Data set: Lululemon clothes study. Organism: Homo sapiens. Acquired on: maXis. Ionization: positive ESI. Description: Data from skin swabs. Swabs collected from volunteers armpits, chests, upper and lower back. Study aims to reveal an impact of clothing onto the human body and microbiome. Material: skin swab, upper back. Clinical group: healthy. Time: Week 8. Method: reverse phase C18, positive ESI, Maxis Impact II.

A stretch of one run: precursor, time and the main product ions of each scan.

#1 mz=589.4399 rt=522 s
97.0637  139 / 97.1029  146 / 101.0937  124 / 115.0802  223 / 115.1101  490 / 117.0918  999 / 118.0934  205 / 119.0936  124 / 133.0900  110 / 173.1305  99 / 173.1549  867 / 174.1567  146 / 175.0936  121 / 175.1339  640 / 176.1376  187 / 231.1554  110 / 231.1962  143 / 233.1763  304 / 261.2020  139 / 284.2681  99 / 291.2179  322 / 292.2236  124 / 313.3060  132 / 349.2636  252 / 367.2773  110 / 425.3190  121 / 483.3621  135 / 587.5514  241.

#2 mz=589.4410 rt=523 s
97.1244  140 / 99.0830  130 / 101.0964  320 / 115.0754  140 / 115.1122  909 / 115.1512  155 / 117.0904  999 / 118.0966  250 / 119.0964  310 / 135.0799  125 / 146.9874  125 / 157.1231  190 / 173.1147  270 / 173.1546  380 / 174.1584  310 / 175.1328  564 / 193.1442  170 / 203.1625  215 / 233.1757  634 / 249.2086  150 / 251.1596  125 / 293.2271  150 / 307.1603  160 / 349.2355  170 / 349.2619  155 / 408.3270  150 / 425.3213  135 / 587.5459  140.

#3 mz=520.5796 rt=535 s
186.1573  166 / 190.9044  136 / 202.1059  161 / 208.9145  146 / 237.1147  141 / 296.3374  93 / 311.2937  117 / 346.9764  107 / 355.1479  122 / 371.2236  97 / 417.2581  29 / 432.6897  68 / 448.5068  29 / 458.7329  68 / 518.5646  73 / 520.5834  999.

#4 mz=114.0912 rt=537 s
86.0657  185 / 114.0912  999.

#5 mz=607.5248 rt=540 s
117.0905  83 / 157.1166  74 / 173.1517  77 / 242.2693  54 / 285.1318  45 / 305.2407  54 / 340.8011  61 / 369.2954  47 / 389.2479  47 / 457.0872  34 / 507.3393  45 / 536.3658  32 / 543.2784  38 / 557.0110  32 / 561.3859  74 / 587.3142  29 / 593.3965  72 / 593.6245  29 / 597.9604  54 / 602.4882  29 / 604.5087  36 / 605.3970  108 / 605.5275  74 / 607.5294  999.

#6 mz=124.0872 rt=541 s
123.0917  260 / 123.9747  37 / 124.0406  78 / 124.0861  999.

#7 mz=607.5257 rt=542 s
81.0350  78 / 117.0517  81 / 173.1455  81 / 175.1333  103 / 205.1947  94 / 243.1350  50 / 280.1601  69 / 284.2683  88 / 299.2306  106 / 309.2797  60 / 331.2081  75 / 371.1540  53 / 418.3036  60 / 490.9843  81 / 511.4882  41 / 599.7687  38 / 604.4208  81 / 604.5089  81 / 604.5823  85 / 605.4169  56 / 605.4638  60 / 605.5180  125 / 607.5232  999.

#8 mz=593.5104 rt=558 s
117.0904  131 / 192.1357  80 / 214.8974  177 / 222.1391  34 / 244.1638  177 / 254.8363  114 / 267.1805  171 / 309.3390  103 / 310.3072  114 / 311.3246  177 / 327.3484  131 / 355.1360  143 / 357.3649  91 / 407.2940  74 / 467.8148  137 / 478.7497  131 / 506.3304  91 / 563.3788  148 / 585.8478  68 / 593.5094  999.

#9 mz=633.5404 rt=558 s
117.0919  196 / 160.0928  107 / 164.1422  115 / 173.1490  107 / 174.1226  59 / 174.1673  115 / 175.1411  126 / 184.8847  81 / 191.0826  67 / 217.1806  89 / 231.1903  70 / 253.2144  59 / 266.2308  111 / 275.1954  74 / 284.2480  81 / 290.1473  118 / 321.3160  81 / 397.3837  74 / 436.4167  133 / 499.3150  92 / 539.3955  81 / 585.3948  115 / 609.7836  122 / 614.5706  63 / 616.5098  85 / 630.4327  85 / 630.5577  63 / 633.5444  999.

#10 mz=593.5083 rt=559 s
295.2608  84 / 309.3283  162 / 310.3112  257 / 321.8226  106 / 327.3358  100 / 362.0288  78 / 375.2272  117 / 380.2433  117 / 426.1923  134 / 552.3618  84 / 563.3683  106 / 574.5597  67 / 581.4445  106 / 590.4300  145 / 590.5074  201 / 590.5704  89 / 590.6429  151 / 591.3159  89 / 591.5580  67 / 593.5096  999.

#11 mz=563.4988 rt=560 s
115.0883  132 / 126.0831  161 / 185.0171  83 / 282.2808  122 / 282.3201  141 / 283.2846  122 / 310.3079  190 / 421.1627  78 / 458.2834  151 / 521.3525  161 / 525.7178  132 / 537.3475  112 / 549.5228  68 / 559.4942  93 / 560.3802  88 / 560.4702  107 / 560.5140  83 / 561.1252  83 / 561.2715  88 / 561.3195  83 / 561.3682  151 / 561.4883  244 / 563.5012  999.

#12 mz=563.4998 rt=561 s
115.1163  136 / 141.0183  94 / 213.0418  167 / 271.1141  110 / 272.2268  42 / 282.2939  63 / 299.3005  209 / 308.3030  73 / 309.3354  141 / 311.3105  188 / 339.0459  89 / 349.7038  105 / 385.1722  131 / 394.9340  63 / 485.0361  141 / 554.1146  99 / 557.2740  89 / 559.4763  105 / 561.4046  78 / 561.4864  314 / 563.4980  999.

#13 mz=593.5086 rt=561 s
117.0818  159 / 148.0858  97 / 190.9009  149 / 193.0089  123 / 197.1169  138 / 201.1609  113 / 204.1518  149 / 211.2000  77 / 231.0692  77 / 257.1591  31 / 310.3079  123 / 311.3211  102 / 327.3268  92 / 327.3520  138 / 368.7367  87 / 447.4184  41 / 563.3976  87 / 574.5989  108 / 575.0286  72 / 576.5291  102 / 580.6823  97 / 590.4117  82 / 590.6924  118 / 591.3459  46 / 593.5148  999.

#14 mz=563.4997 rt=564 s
211.2117  40 / 279.0576  59 / 282.2772  59 / 303.0145  65 / 329.2898  34 / 518.5291  56 / 523.2834  53 / 543.5384  49 / 560.3483  49 / 560.3907  77 / 561.2867  80 / 561.3969  111 / 563.5001  999.

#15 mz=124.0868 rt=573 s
123.0962  83 / 124.0871  999.

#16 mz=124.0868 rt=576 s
123.0899  284 / 124.0382  136 / 124.0868  999 / 124.1218  86.

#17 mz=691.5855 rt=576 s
99.0456  73 / 115.1121  73 / 115.1378  85 / 117.0910  76 / 173.1519  68 / 174.1491  100 / 175.1307  229 / 213.1089  61 / 307.2413  76 / 309.2763  61 / 310.2779  83 / 312.3026  63 / 423.3328  61 / 451.2181  78 / 603.4031  66 / 629.9285  61 / 662.7694  68 / 666.6253  97 / 666.6613  66 / 666.7887  73 / 667.1312  73 / 667.4643  105 / 667.6695  63 / 668.1276  97 / 671.7667  83 / 687.5286  63 / 688.6229  119 / 691.5845  999.

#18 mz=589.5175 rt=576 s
101.1175  45 / 177.1155  225 / 233.1721  158 / 235.1621  233 / 254.8239  143 / 310.3559  128 / 313.0104  113 / 325.1905  45 / 372.0525  53 / 380.7572  233 / 389.2360  135 / 466.3132  165 / 506.3444  143 / 545.4209  150 / 569.5316  113 / 584.9282  60 / 586.5187  90 / 586.5524  113 / 587.4721  173 / 587.5367  113 / 589.5170  999.

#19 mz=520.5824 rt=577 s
120.0461  113 / 139.0836  31 / 190.9022  164 / 191.8985  102 / 231.1996  184 / 237.1084  102 / 242.8464  108 / 256.2724  61 / 265.2540  77 / 268.3050  143 / 270.3138  164 / 271.3145  205 / 291.8190  72 / 296.3303  118 / 298.3460  97 / 332.9829  118 / 396.2059  61 / 424.1896  128 / 459.7269  113 / 488.2613  31 / 518.3573  82 / 518.5523  61 / 520.5796  999.

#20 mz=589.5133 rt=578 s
124.9344  68 / 175.1332  158 / 226.9496  136 / 279.1176  72 / 283.1009  81 / 310.2960  118 / 405.2790  77 / 474.3372  104 / 568.2913  59 / 569.2079  99 / 575.5399  77 / 586.5447  127 / 587.3770  90 / 587.5245  145 / 587.5604  371 / 589.5156  999.

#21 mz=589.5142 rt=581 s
140.9050  72 / 249.2658  25 / 282.2541  80 / 310.3128  123 / 351.0276  102 / 351.2179  80 / 389.2836  89 / 419.2004  80 / 429.2744  63 / 451.9376  76 / 468.3151  89 / 546.3748  102 / 551.3249  55 / 557.4769  97 / 571.4914  63 / 579.5031  55 / 586.5332  85 / 587.3775  76 / 587.5030  51 / 587.5715  89 / 589.5155  999.

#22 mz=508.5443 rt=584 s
115.9376  22 / 216.9242  98 / 252.7411  87 / 255.2453  95 / 256.2580  66 / 257.2600  84 / 257.3047  98 / 270.3099  58 / 282.2757  80 / 284.2945  77 / 321.2430  66 / 338.8132  109 / 358.9837  84 / 415.7919  87 / 440.9735  58 / 443.0376  113 / 462.3323  69 / 469.3772  58 / 470.3701  55 / 503.1110  69 / 505.2305  58 / 505.3514  47 / 505.4543  69 / 506.3323  73 / 508.5416  999.

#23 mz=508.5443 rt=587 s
256.2610  180 / 257.2613  132 / 270.2458  63 / 270.3080  69 / 284.2647  50 / 284.2898  87 / 284.3285  53 / 298.3422  66 / 323.2538  58 / 363.7973  63 / 448.2275  61 / 448.3330  26 / 489.8065  58 / 502.7205  42 / 505.3020  53 / 506.4827  61 / 506.5295  61 / 508.5464  999.

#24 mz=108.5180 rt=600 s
79.9967  899 / 89.9570  350 / 91.9455  899 / 97.0284  749 / 97.9545  524 / 98.0172  999 / 98.9029  250 / 99.1189  275 / 100.0129  799 / 100.9533  350 / 106.0135  949.

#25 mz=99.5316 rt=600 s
74.9381  408 / 76.9328  105 / 79.0175  460 / 83.9943  579 / 88.0034  513 / 88.0240  670 / 91.0255  355 / 97.0116  999 / 97.0317  894 / 97.9388  302 / 98.0058  526.
